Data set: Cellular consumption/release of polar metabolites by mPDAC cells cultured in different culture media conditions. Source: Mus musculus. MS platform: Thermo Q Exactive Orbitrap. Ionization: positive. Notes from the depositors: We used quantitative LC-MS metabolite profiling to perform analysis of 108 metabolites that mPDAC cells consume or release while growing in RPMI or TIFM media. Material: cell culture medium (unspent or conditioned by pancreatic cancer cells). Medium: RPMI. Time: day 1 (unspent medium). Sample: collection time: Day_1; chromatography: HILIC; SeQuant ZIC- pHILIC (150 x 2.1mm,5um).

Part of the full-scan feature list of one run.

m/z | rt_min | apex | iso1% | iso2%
219.098 | 9.23 | 5.1e5 | - | -
212.114 | 9.23 | 4.1e5 | - | -
130.050 | 9.23 | 1.4e5 | - | -
310.171 | 9.23 | 1.4e5 | - | -
159.570 | 9.23 | 1.3e5 | - | -
135.067 | 9.23 | 1.2e5 | - | -
238.119 | 9.23 | 1.1e5 | - | -
246.098 | 9.23 | 1.1e5 | - | -
308.092 | 9.23 | 1.0e5 | - | -
422.104 | 9.23 | 8.8e4 | - | -
212.067 | 9.23 | 7.2e4 | - | -
218.103 | 9.23 | 6.5e4 | - | -
284.124 | 9.23 | 6.4e4 | - | -
304.101 | 9.23 | 4.9e4 | - | -
171.070 | 9.25 | 3.9e5 | - | -
254.116 | 9.25 | 2.5e5 | - | -
285.169 | 9.25 | 2.2e5 | - | -
271.142 | 9.25 | 1.6e5 | - | -
347.213 | 9.25 | 1.6e5 | - | -
193.095 | 9.25 | 1.4e5 | - | -
295.114 | 9.25 | 1.3e5 | - | -
226.181 | 9.25 | 1.2e5 | - | -
179.104 | 9.25 | 1.1e5 | - | -
310.311 | 9.25 | 1.1e5 | - | -
356.372 | 9.25 | 1.0e5 | - | -
129.104 | 9.25 | 1.0e5 | - | -
139.087 | 9.25 | 9.0e4 | - | -
350.419 | 9.25 | 7.1e4 | - | -
208.134 | 9.25 | 7.0e4 | - | -
424.364 | 9.25 | 4.8e4 | - | -
131.091 | 9.27 | 6.3e5 | - | -
147.115 | 9.27 | 5.4e5 | - | -
300.120 | 9.27 | 2.5e5 | - | -
245.083 | 9.27 | 2.1e5 | - | -
236.105 | 9.27 | 2.1e5 | - | -
164.030 | 9.27 | 1.7e5 | - | -
82.053 | 9.27 | 1.5e5 | - | -
150.113 | 9.27 | 1.4e5 | - | -
318.971 | 9.27 | 1.3e5 | - | -
234.096 | 9.27 | 1.0e5 | - | -
260.114 | 9.27 | 9.2e4 | - | -
159.630 | 9.27 | 8.5e4 | - | -
189.124 | 9.27 | 7.8e4 | - | -
196.081 | 9.27 | 6.0e4 | - | -
383.117 | 9.29 | 4.6e5 | - | -
136.079 | 9.29 | 4.4e5 | - | -
212.085 | 9.29 | 2.8e5 | - | -
204.057 | 9.29 | 1.9e5 | - | -
149.115 | 9.29 | 1.8e5 | - | -
281.031 | 9.29 | 1.3e5 | - | -
384.008 | 9.29 | 1.3e5 | - | -
490.121 | 9.29 | 1.2e5 | - | -
406.986 | 9.29 | 1.1e5 | - | -
210.113 | 9.29 | 8.5e4 | - | -
119.642 | 9.29 | 7.9e4 | - | -
138.000 | 9.29 | 5.3e4 | - | -
120.062 | 9.31 | 4.7e5 | - | -
120.061 | 9.31 | 4.5e5 | - | -
385.004 | 9.31 | 3.9e5 | - | -
212.087 | 9.31 | 2.4e5 | - | -
156.099 | 9.31 | 1.6e5 | - | -
198.043 | 9.31 | 1.5e5 | - | -
278.124 | 9.33 | 6.0e5 | 13 | -
156.066 | 9.33 | 3.7e5 | - | -
123.076 | 9.33 | 2.7e5 | - | -
259.141 | 9.33 | 2.3e5 | - | -
638.307 | 9.33 | 2.2e5 | - | -
252.145 | 9.33 | 1.5e5 | - | -
211.765 | 9.33 | 9.9e4 | - | -
76.076 | 9.33 | 9.7e4 | - | -
94.785 | 9.33 | 9.1e4 | - | -
156.088 | 9.35 | 5.7e5 | - | -
159.574 | 9.35 | 2.8e5 | - | -
121.063 | 9.35 | 2.7e5 | - | -
156.128 | 9.35 | 2.5e5 | - | -
573.054 | 9.35 | 1.7e5 | - | -
211.100 | 9.35 | 9.9e4 | - | -
279.160 | 9.35 | 8.8e4 | - | -
107.608 | 9.35 | 8.6e4 | - | -
156.056 | 9.37 | 3.4e5 | - | -
488.179 | 9.37 | 3.3e5 | - | -
247.141 | 9.37 | 3.0e5 | - | -
315.159 | 9.37 | 2.5e5 | - | -
331.154 | 9.37 | 2.3e5 | - | -
106.069 | 9.37 | 2.1e5 | - | -
173.137 | 9.37 | 2.0e5 | - | -
307.114 | 9.37 | 2.0e5 | - | -
264.054 | 9.37 | 2.0e5 | - | -
308.116 | 9.37 | 1.9e5 | - | -
268.104 | 9.37 | 1.8e5 | - | -
85.261 | 9.37 | 1.4e5 | - | -
98.811 | 9.37 | 1.3e5 | - | -
138.023 | 9.37 | 1.1e5 | - | -
137.979 | 9.37 | 1.1e5 | - | -
120.070 | 9.39 | 5.2e5 | - | -
164.102 | 9.39 | 3.7e5 | - | -
121.088 | 9.39 | 2.7e5 | - | -
86.066 | 9.39 | 2.0e5 | - | -
168.139 | 9.39 | 2.0e5 | - | -
358.198 | 9.39 | 1.9e5 | - | -
120.052 | 9.39 | 1.9e5 | - | -
364.985 | 9.39 | 1.8e5 | - | -
120.078 | 9.39 | 1.7e5 | - | -
553.986 | 9.39 | 1.7e5 | - | -
85.184 | 9.39 | 1.2e5 | - | -
264.963 | 9.39 | 1.1e5 | - | -
248.125 | 9.41 | 2.7e5 | - | -
215.095 | 9.41 | 2.2e5 | - | -
139.051 | 9.41 | 1.5e5 | - | -
74.230 | 9.41 | 1.1e5 | - | -
74.540 | 9.41 | 8.9e4 | - | -
184.079 | 9.43 | 4.2e5 | - | -
181.100 | 9.43 | 2.9e5 | - | -
323.154 | 9.43 | 2.8e5 | - | -
201.137 | 9.43 | 2.7e5 | - | -
234.055 | 9.43 | 1.7e5 | - | -
133.820 | 9.43 | 1.5e5 | - | -
188.510 | 9.43 | 1.5e5 | - | -
100.112 | 9.43 | 1.4e5 | - | -
78.099 | 9.43 | 1.3e5 | - | -
102.889 | 9.43 | 1.2e5 | - | -
146.713 | 9.43 | 1.2e5 | - | -
85.058 | 9.43 | 1.1e5 | - | -
156.067 | 9.45 | 5.5e5 | - | -
159.571 | 9.45 | 5.0e5 | - | -
156.105 | 9.45 | 3.2e5 | - | -
380.049 | 9.45 | 1.9e5 | - | -
367.165 | 9.45 | 1.9e5 | - | -
494.080 | 9.45 | 1.9e5 | - | -
341.005 | 9.45 | 1.5e5 | - | -
105.999 | 9.45 | 1.3e5 | - | -
70.637 | 9.45 | 1.1e5 | - | -
156.098 | 9.47 | 4.8e5 | - | -
156.090 | 9.47 | 4.3e5 | - | -
369.115 | 9.47 | 2.6e5 | - | -
159.631 | 9.47 | 2.3e5 | - | -
236.099 | 9.47 | 2.0e5 | - | -
115.987 | 9.47 | 1.8e5 | - | -
188.445 | 9.47 | 1.7e5 | - | -
75.486 | 9.47 | 1.0e5 | - | -
72.399 | 9.47 | 1.0e5 | - | -
74.228 | 9.47 | 9.8e4 | - | -
344.115 | 9.49 | 4.1e5 | - | -
95.061 | 9.49 | 3.1e5 | - | -
350.414 | 9.49 | 2.4e5 | - | -
98.825 | 9.49 | 1.9e5 | - | -
586.856 | 9.49 | 1.8e5 | - | -
206.246 | 9.49 | 1.6e5 | - | -
197.556 | 9.49 | 1.5e5 | - | -
85.181 | 9.49 | 1.5e5 | - | -
74.223 | 9.49 | 1.4e5 | - | -
115.980 | 9.49 | 1.4e5 | - | -
85.210 | 9.49 | 1.4e5 | - | -
88.715 | 9.49 | 1.2e5 | - | -
320.167 | 9.50 | 5.1e5 | - | -
300.169 | 9.50 | 3.6e5 | - | -
113.198 | 9.50 | 2.9e5 | - | -
159.514 | 9.50 | 2.6e5 | - | -
163.061 | 9.50 | 2.3e5 | - | -
108.151 | 9.50 | 1.5e5 | - | -
74.852 | 9.50 | 1.3e5 | - | -
121.251 | 9.50 | 1.3e5 | - | -
74.234 | 9.50 | 1.3e5 | - | -
115.960 | 9.50 | 1.2e5 | - | -
74.236 | 9.50 | 1.1e5 | - | -
242.144 | 9.52 | 4.0e5 | - | -
331.112 | 9.52 | 3.9e5 | - | -
178.123 | 9.52 | 2.7e5 | - | -
865.313 | 9.52 | 2.6e5 | - | -
292.134 | 9.52 | 2.6e5 | - | -
168.096 | 9.52 | 2.0e5 | - | -
274.275 | 9.52 | 1.9e5 | - | -
136.105 | 9.52 | 1.9e5 | - | -
256.784 | 9.52 | 1.9e5 | - | -
98.817 | 9.52 | 1.5e5 | - | -
85.200 | 9.52 | 1.5e5 | - | -
541.362 | 9.52 | 1.5e5 | - | -
82.284 | 9.52 | 1.3e5 | - | -
85.199 | 9.52 | 1.2e5 | - | -
125.920 | 9.52 | 1.2e5 | - | -
495.077 | 9.54 | 4.5e5 | - | -
865.326 | 9.54 | 3.3e5 | - | -
267.135 | 9.54 | 3.2e5 | - | -
335.098 | 9.54 | 3.1e5 | - | -
341.049 | 9.54 | 3.0e5 | - | -
753.780 | 9.54 | 2.8e5 | - | -
225.087 | 9.54 | 2.5e5 | - | -
310.208 | 9.54 | 2.5e5 | - | -
204.118 | 9.54 | 2.0e5 | - | -
109.809 | 9.54 | 1.9e5 | - | -
165.625 | 9.54 | 1.8e5 | - | -
130.864 | 9.54 | 1.6e5 | - | -
104.427 | 9.54 | 1.6e5 | - | -
152.945 | 9.54 | 1.5e5 | - | -
85.195 | 9.54 | 1.2e5 | - | -
81.207 | 9.54 | 1.2e5 | - | -
173.092 | 9.56 | 6.1e5 | - | -
92.062 | 9.56 | 4.7e5 | - | -
638.314 | 9.56 | 4.4e5 | - | -
214.100 | 9.56 | 3.7e5 | - | -
